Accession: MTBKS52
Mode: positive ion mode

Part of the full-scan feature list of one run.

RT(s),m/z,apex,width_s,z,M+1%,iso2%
1042,663.659,5.9e1,27,-,-,-
1042,539.534,5.0e1,3,-,-,-
1042,555.572,4.7e1,3,-,-,-
1042,698.660,4.6e1,7,-,-,-
1042,486.506,2.9e1,5,-,-,-
1042,513.519,2.7e1,8,-,-,-
1042,809.866,2.4e1,2,-,-,-
1042,313.240,2.4e1,9,-,-,-
1043,702.860,7.2e1,9,-,-,-
1043,692.699,6.6e1,5,-,-,-
1043,601.544,5.4e1,28,-,-,-
1043,716.691,5.3e1,19,-,-,-
1043,938.763,3.5e1,5,-,-,-
1043,186.143,1.8e1,4,-,-,-
1043,427.323,1.2e1,3,-,-,-
1043,651.659,5.1e1,8,-,-,-
1043,570.590,4.9e1,6,-,-,-
1043,670.615,4.9e1,4,-,-,-
1043,684.643,4.8e1,6,-,-,-
1043,519.468,3.0e1,9,-,-,-
1043,393.299,2.4e1,8,-,-,-
1043,197.977,2.0e1,7,-,-,-
1043,784.761,1.3e1,4,-,-,-
1044,591.563,6.7e1,6,-,-,-
1044,469.924,5.4e1,5,-,-,-
1044,413.274,5.0e1,6,-,-,-
1044,556.581,4.9e1,4,-,-,-
1044,584.614,4.7e1,5,-,-,-
1044,102.125,2.0e1,5,-,-,-
1044,581.455,1.7e1,6,-,-,-
1044,536.868,1.4e1,4,-,-,-
1044,628.569,6.2e1,3,-,-,-
1044,649.641,6.2e1,4,-,-,-
1044,496.483,6.0e1,17,-,-,-
1044,640.576,4.7e1,4,-,-,-
1044,611.628,4.4e1,3,-,-,-
1044,696.673,4.1e1,4,-,-,-
1044,401.936,3.8e1,7,-,-,-
1044,509.471,2.9e1,4,-,-,-
1044,740.704,2.5e1,11,-,-,-
1044,503.429,2.0e1,6,-,-,-
1045,633.601,6.7e1,5,-,-,-
1045,586.535,5.9e1,17,-,-,-
1045,498.504,4.5e1,9,-,-,-
1045,495.460,3.2e1,10,-,-,-
1045,313.236,2.1e1,9,-,-,-
1045,369.292,1.4e1,4,-,-,-
1045,656.611,6.5e1,20,-,-,-
1045,561.512,6.4e1,7,-,-,-
1045,527.524,3.2e1,5,-,-,-
1045,821.611,2.5e1,3,-,-,-
1045,477.418,1.9e1,6,-,-,-
1045,457.342,1.9e1,5,-,-,-
1045,273.171,1.5e1,8,-,-,-
1046,555.562,4.8e1,11,-,-,-
1046,671.618,3.4e1,4,-,-,-
1046,103.958,2.4e1,6,-,-,-
1046,733.549,2.3e1,5,-,-,-
1046,464.423,2.2e1,7,-,-,-
1046,871.757,1.3e1,5,-,-,-
1046,577.546,6.9e1,39,-,-,-
1046,623.629,6.8e1,12,-,-,-
1046,595.600,6.7e1,5,-,-,-
1046,551.540,6.3e1,3,-,-,-
1046,615.556,5.0e1,4,-,-,-
1046,705.694,4.2e1,11,-,-,-
1046,687.654,3.9e1,8,-,-,-
1046,484.487,3.9e1,9,-,-,-
1047,579.570,7.0e1,7,-,-,-
1047,553.557,6.4e1,10,-,-,-
1047,478.431,2.5e1,2,-,-,-
1047,678.686,6.9e1,7,1,59,93
1047,572.505,4.9e1,3,-,-,-
1047,667.695,3.3e1,5,-,-,-
1047,530.840,2.1e1,5,-,-,-
1048,520.489,6.3e1,6,-,-,-
1048,686.664,5.9e1,9,-,-,-
1048,631.594,5.6e1,11,-,-,-
1048,532.481,5.1e1,15,-,-,-
1048,906.813,3.2e1,6,-,-,-
1048,703.684,3.0e1,5,-,-,-
1048,788.784,1.8e1,4,-,-,-
1048,635.880,1.4e1,5,-,-,-
1048,565.555,6.6e1,5,-,-,-
1048,684.632,5.7e1,8,-,-,-
1048,677.674,5.0e1,3,-,-,-
1048,498.500,4.8e1,20,-,-,-
1048,406.331,4.7e1,15,-,-,-
1048,728.709,3.6e1,6,-,-,-
1048,533.475,3.5e1,6,-,-,-
1048,513.504,2.9e1,5,-,-,-
1048,508.937,1.4e1,3,-,-,-
1049,692.690,6.1e1,5,-,-,-
1049,675.665,4.9e1,9,-,-,-
1049,535.493,4.3e1,5,-,-,-
1049,514.517,4.2e1,3,-,-,-
1049,643.592,4.0e1,4,-,-,-
1049,673.646,3.7e1,7,-,-,-
1049,686.448,3.3e1,11,-,-,-
1049,557.471,2.8e1,4,-,-,-
1049,326.874,2.7e1,4,-,-,-
1049,763.518,2.3e1,5,-,-,-
1049,666.681,7.0e1,6,-,-,-
1049,617.574,6.7e1,8,-,-,-
1049,541.549,5.0e1,3,-,-,-
1049,673.887,3.8e1,8,-,-,-
1049,671.636,3.8e1,5,-,-,-
1049,518.465,3.7e1,3,-,-,-
1049,497.477,3.5e1,17,-,-,-
1049,493.459,2.6e1,6,-,-,-
1050,551.530,6.7e1,13,-,-,-
1050,601.534,6.7e1,9,-,-,-
1050,700.670,5.2e1,6,-,-,-
1050,506.471,5.0e1,11,-,-,-
1050,645.614,4.9e1,9,-,-,-
1050,598.623,4.4e1,5,-,-,-
1050,559.497,3.7e1,4,-,-,-
1050,522.495,7.0e1,3,-,-,-
1050,649.643,6.9e1,7,-,-,-
1050,680.698,6.6e1,7,-,-,-
1050,702.689,6.4e1,5,-,-,-
1050,625.634,6.0e1,11,-,-,-
1050,716.703,5.2e1,12,-,-,-
1050,494.471,5.1e1,17,-,-,-
1050,573.507,4.8e1,11,-,-,-
1050,643.604,4.1e1,4,-,-,-
1050,401.942,3.9e1,5,-,-,-
1050,1074.753,1.6e1,8,-,-,-
1051,577.549,6.4e1,10,-,-,-
1051,587.531,5.7e1,7,-,-,-
1051,539.536,5.6e1,11,-,-,-
1051,612.631,4.4e1,6,-,-,-
1051,504.461,2.9e1,9,-,-,-
1051,809.863,2.9e1,6,-,-,-
1051,712.662,2.8e1,4,-,-,-
1051,598.504,2.7e1,5,-,-,-
1051,236.963,1.7e1,6,-,-,-
1051,764.703,1.6e1,5,-,-,-
1051,549.509,5.4e1,19,-,-,-
1051,708.728,4.2e1,9,-,-,-
1051,802.787,4.1e1,5,-,-,-
1051,480.454,3.1e1,6,-,-,-
1051,516.455,2.9e1,4,-,-,-
1051,727.701,2.3e1,3,-,-,-
1051,147.933,2.2e1,8,-,-,-
1051,796.763,2.0e1,7,-,-,-
1051,440.415,1.8e1,3,-,-,-
1052,581.576,7.0e1,9,-,-,-
1052,633.615,6.5e1,17,-,-,-
1052,702.855,6.1e1,6,-,-,-
1052,651.661,5.9e1,5,-,-,-
1052,535.503,4.9e1,4,-,-,-
1052,732.732,3.9e1,12,-,-,-
1052,693.694,3.7e1,4,-,-,-
1052,338.339,3.6e1,6,-,-,-
1052,557.455,3.6e1,3,-,-,-
1052,507.461,3.5e1,3,-,-,-
1052,511.496,3.3e1,3,-,-,-
1052,545.476,3.1e1,4,-,-,-
1052,504.445,3.0e1,6,-,-,-
1052,597.485,2.8e1,7,-,-,-
1052,530.850,2.7e1,5,-,-,-
1052,746.733,2.7e1,3,-,-,-
1052,619.444,2.2e1,5,-,-,-
1052,841.799,1.8e1,7,-,-,-
1052,614.552,6.8e1,6,-,-,-
1052,512.514,6.0e1,24,-,-,-
1052,570.593,5.5e1,5,-,-,-
1052,615.560,4.5e1,7,-,-,-
1052,714.687,4.2e1,8,-,-,-
1052,326.883,3.0e1,4,-,-,-
1052,513.406,2.9e1,3,-,-,-
1052,464.413,2.7e1,6,-,-,-
1052,1142.741,1.3e1,4,-,-,-
1053,534.504,7.1e1,7,-,-,-
1053,661.645,5.9e1,7,-,-,-
1053,628.588,5.8e1,5,-,-,-
1053,495.470,2.6e1,3,-,-,-
1053,197.975,1.9e1,8,-,-,-
1053,242.927,1.4e1,4,-,-,-
1053,751.517,1.4e1,3,-,-,-
1053,510.503,6.7e1,6,-,-,-
1053,575.529,5.5e1,5,-,-,-
1053,520.485,5.5e1,8,-,-,-
1053,706.723,5.0e1,5,-,-,-
1053,558.493,4.7e1,8,-,-,-
1053,687.647,4.7e1,4,-,-,-
1053,629.577,4.4e1,4,-,-,-
1053,612.525,3.2e1,6,-,-,-
1053,514.537,3.1e1,7,-,-,-
1053,685.621,3.0e1,4,-,-,-
1053,758.743,2.4e1,4,-,-,-
1053,756.748,2.0e1,4,-,-,-
1053,481.463,2.0e1,6,-,-,-
1053,938.772,2.0e1,4,-,-,-
1053,733.731,1.8e1,8,-,-,-
1053,683.619,1.8e1,7,-,-,-
1053,721.742,1.7e1,9,-,-,-
1054,522.506,7.1e1,8,-,-,-
1054,591.560,6.8e1,7,-,-,-
1054,413.275,5.0e1,5,-,-,-
1054,542.553,4.7e1,3,-,-,-
1054,677.669,4.6e1,7,-,-,-
1054,129.989,4.3e1,28,-,-,-
1054,521.482,4.1e1,6,-,-,-
1054,712.671,4.0e1,13,-,-,-
1054,492.451,3.4e1,11,-,-,-
1054,422.344,2.8e1,4,-,-,-
1054,519.468,2.6e1,5,-,-,-
1054,147.938,2.5e1,3,-,-,-
1054,234.966,1.3e1,3,-,-,-
1054,589.537,5.7e1,4,-,-,-
1054,587.520,4.9e1,5,-,-,-
1054,401.936,4.6e1,5,-,-,-
1054,561.512,4.6e1,7,-,-,-
1054,341.260,2.0e1,4,-,-,-
1054,112.110,1.7e1,4,-,-,-
1055,668.632,5.3e1,7,-,-,-
1055,698.657,4.9e1,8,-,-,-
1055,645.596,4.7e1,2,-,-,-
1055,679.692,3.8e1,2,-,-,-
1055,605.896,3.6e1,6,-,-,-
1055,326.880,2.6e1,6,-,-,-
1055,447.899,2.5e1,5,-,-,-
1055,595.479,2.2e1,7,-,-,-
1055,740.698,2.0e1,4,-,-,-
1055,647.632,6.0e1,10,-,-,-
1055,685.442,5.2e1,11,-,-,-
1055,870.758,4.1e1,4,-,-,-
1055,506.471,3.9e1,4,-,-,-
1055,544.485,2.9e1,4,-,-,-
1055,703.676,2.9e1,6,-,-,-
1055,457.329,1.7e1,4,-,-,-
1056,589.549,6.5e1,4,-,-,-
1056,103.956,4.3e1,6,-,-,-
1056,186.151,3.5e1,6,-,-,-
1056,621.604,7.1e1,5,-,-,-
1056,601.527,4.1e1,5,-,-,-
1056,102.127,4.0e1,4,-,-,-
1057,469.929,6.7e1,5,-,-,-
1057,573.511,4.6e1,6,-,-,-
1057,547.499,3.9e1,8,-,-,-
1057,558.492,3.5e1,3,-,-,-
1057,721.555,1.6e1,4,-,-,-
1057,867.810,1.5e1,5,-,-,-
1057,802.790,6.2e1,3,-,-,-
1057,688.676,6.1e1,6,-,-,-
1057,870.784,4.3e1,11,-,-,-
1057,605.911,4.2e1,5,-,-,-
1057,1210.703,2.3e1,3,-,-,-
1057,735.776,2.2e1,5,-,-,-
1057,624.857,2.0e1,5,-,-,-
1058,652.676,6.4e1,6,-,-,-
1058,734.783,5.3e1,3,-,-,-
1058,938.763,5.1e1,12,-,-,-
1058,537.912,4.3e1,15,-,-,-
1058,613.552,4.1e1,4,-,-,-
1058,673.875,3.9e1,4,-,-,-
1058,855.822,1.9e1,11,-,-,-
1058,357.258,1.5e1,3,-,-,-
1058,1127.778,1.2e1,5,-,-,-
1058,146.983,7.1e1,9,-,-,-
1058,673.892,4.6e1,6,-,-,-
1058,413.269,4.3e1,7,-,-,-
1058,679.671,4.0e1,3,-,-,-
1058,940.805,3.0e1,3,-,-,-
1058,896.788,2.6e1,2,-,-,-
1059,686.645,5.0e1,5,-,-,-
1059,673.631,3.5e1,3,-,-,-
1059,626.549,2.6e1,4,-,-,-
1059,741.873,4.7e1,9,-,-,-
1059,1382.746,4.2e1,8,-,-,-
1059,710.655,3.2e1,4,-,-,-
1059,872.805,2.8e1,7,-,-,-
1059,1450.747,2.7e1,5,-,-,-
1059,1518.703,2.7e1,9,-,-,-
1059,840.827,1.9e1,5,-,-,-
1060,802.781,5.4e1,4,-,-,-
1060,1008.789,2.4e1,4,-,-,-
1060,1178.785,6.5e1,10,1,33,-
1060,628.574,6.4e1,3,-,-,-
1060,678.676,6.4e1,5,-,-,-
1060,651.655,5.4e1,7,-,-,-
1060,692.709,5.2e1,5,-,-,-
1060,1246.761,4.7e1,9,-,-,-
1060,877.845,4.7e1,7,-,-,-
1060,597.610,4.4e1,4,-,-,-
1060,227.958,2.1e1,5,-,-,-
1061,661.648,4.5e1,5,-,-,-
1061,809.858,4.4e1,10,-,-,-
1061,1081.822,3.8e1,7,-,-,-
1061,1450.726,3.4e1,6,-,-,-
1061,771.841,3.3e1,9,-,-,-
1061,582.868,2.4e1,5,-,-,-
1061,1353.741,1.7e1,5,-,-,-
1061,607.591,7.2e1,10,-,-,-
1061,469.925,5.9e1,19,-,-,-
1061,539.528,5.6e1,4,-,-,-
1061,698.654,4.1e1,9,-,-,-
1061,687.656,3.7e1,7,-,-,-
1061,726.703,3.2e1,7,-,-,-
1061,1215.770,3.1e1,2,-,-,-
1061,466.433,2.3e1,4,-,-,-
1062,690.682,7.0e1,14,-,-,-
1062,565.545,6.8e1,4,-,-,-
1062,642.596,6.3e1,12,-,-,-
1062,567.565,6.2e1,13,-,-,-
1062,675.662,4.7e1,8,-,-,-
1062,700.669,4.5e1,8,-,-,-
1062,716.696,4.3e1,10,-,-,-
1062,294.943,2.6e1,4,-,-,-
1062,726.687,2.4e1,5,-,-,-
1062,740.696,1.8e1,3,-,-,-
1062,503.436,1.7e1,3,-,-,-
1062,782.743,1.6e1,3,-,-,-
1062,638.656,7.2e1,7,-,-,-
1062,623.624,7.2e1,7,-,-,-
1062,563.538,4.6e1,6,-,-,-
1062,684.639,4.4e1,7,-,-,-
1062,809.873,4.3e1,8,-,-,-
1063,510.500,6.2e1,9,-,-,-
1063,670.617,5.8e1,4,-,-,-
1063,647.623,5.1e1,9,-,-,-
1063,598.620,4.2e1,3,-,-,-
1063,599.514,4.0e1,7,-,-,-
1063,681.694,3.9e1,5,-,-,-
1063,494.466,3.7e1,8,-,-,-
1063,521.475,3.6e1,8,-,-,-
1063,696.623,3.2e1,5,-,-,-
1063,1142.723,3.1e1,12,-,-,-
1063,685.634,2.8e1,5,-,-,-
1063,864.759,1.4e1,4,-,-,-
1063,522.500,6.7e1,8,-,-,-
1063,520.492,5.3e1,5,-,-,-
1063,532.480,4.3e1,7,-,-,-
1063,523.504,4.2e1,5,-,-,-
1063,701.676,3.8e1,7,-,-,-
1063,528.548,3.8e1,4,-,-,-
1063,626.656,3.5e1,3,-,-,-
1063,468.454,2.4e1,5,-,-,-
1064,688.671,7.0e1,7,-,-,-
1064,656.608,6.9e1,16,-,-,-
1064,603.562,6.0e1,11,-,-,-
1064,673.635,4.8e1,8,-,-,-
1064,673.881,4.5e1,2,-,-,-
1064,766.732,2.2e1,4,-,-,-
1064,637.642,6.4e1,8,-,-,-
1064,702.680,5.7e1,17,-,-,-
1064,563.525,5.6e1,8,-,-,-
1064,802.791,4.9e1,5,-,-,-
1064,583.598,4.6e1,3,-,-,-
1064,629.572,4.4e1,4,-,-,-
1064,684.648,4.3e1,5,-,-,-
1064,527.522,4.1e1,5,-,-,-
1064,406.328,3.4e1,4,-,-,-
1064,129.992,2.8e1,4,-,-,-
1064,338.340,2.3e1,10,-,-,-
1065,560.509,6.4e1,11,-,-,-
1065,617.581,5.9e1,5,-,-,-
1065,605.906,4.6e1,4,-,-,-
1065,573.512,4.3e1,3,-,-,-
1065,559.489,3.9e1,3,-,-,-
1065,669.629,3.7e1,5,-,-,-
1065,528.539,3.3e1,5,-,-,-
1065,1006.764,2.7e1,4,-,-,-
1065,530.843,2.3e1,6,-,-,-
1065,754.722,1.8e1,3,-,-,-
1065,591.564,6.9e1,7,-,-,-
1065,560.521,6.6e1,4,-,-,-
1065,686.656,6.2e1,7,-,-,-
1065,551.531,5.9e1,3,-,-,-
1065,581.577,5.9e1,9,-,-,-
1065,617.570,5.7e1,5,-,-,-
1065,546.501,5.4e1,6,-,-,-
1065,631.593,5.1e1,9,-,-,-
1065,547.501,5.0e1,6,-,-,-
1065,532.489,4.9e1,5,-,-,-
1065,714.687,4.5e1,9,-,-,-
1065,689.675,4.1e1,6,-,-,-
1066,539.537,6.3e1,3,-,-,-
1066,611.617,6.0e1,3,-,-,-
1066,692.683,5.7e1,4,-,-,-
1066,649.654,5.6e1,6,-,-,-
1066,645.603,5.3e1,8,-,-,-
1066,601.542,5.2e1,9,-,-,-
1066,506.468,4.1e1,4,-,-,-
1066,643.591,3.8e1,6,-,-,-
1066,558.500,3.1e1,3,-,-,-
1066,470.465,2.7e1,4,-,-,-
1066,1111.795,1.5e1,4,-,-,-
1067,553.547,6.5e1,8,-,-,-
1067,577.549,6.4e1,15,-,-,-
1067,680.690,5.9e1,4,-,-,-
1067,512.510,4.7e1,8,-,-,-
1067,535.501,4.4e1,5,-,-,-
1067,597.618,4.3e1,8,-,-,-
1067,587.518,4.2e1,4,-,-,-
1067,556.576,4.1e1,7,-,-,-
1067,421.335,3.6e1,7,-,-,-
1067,687.644,3.4e1,5,-,-,-
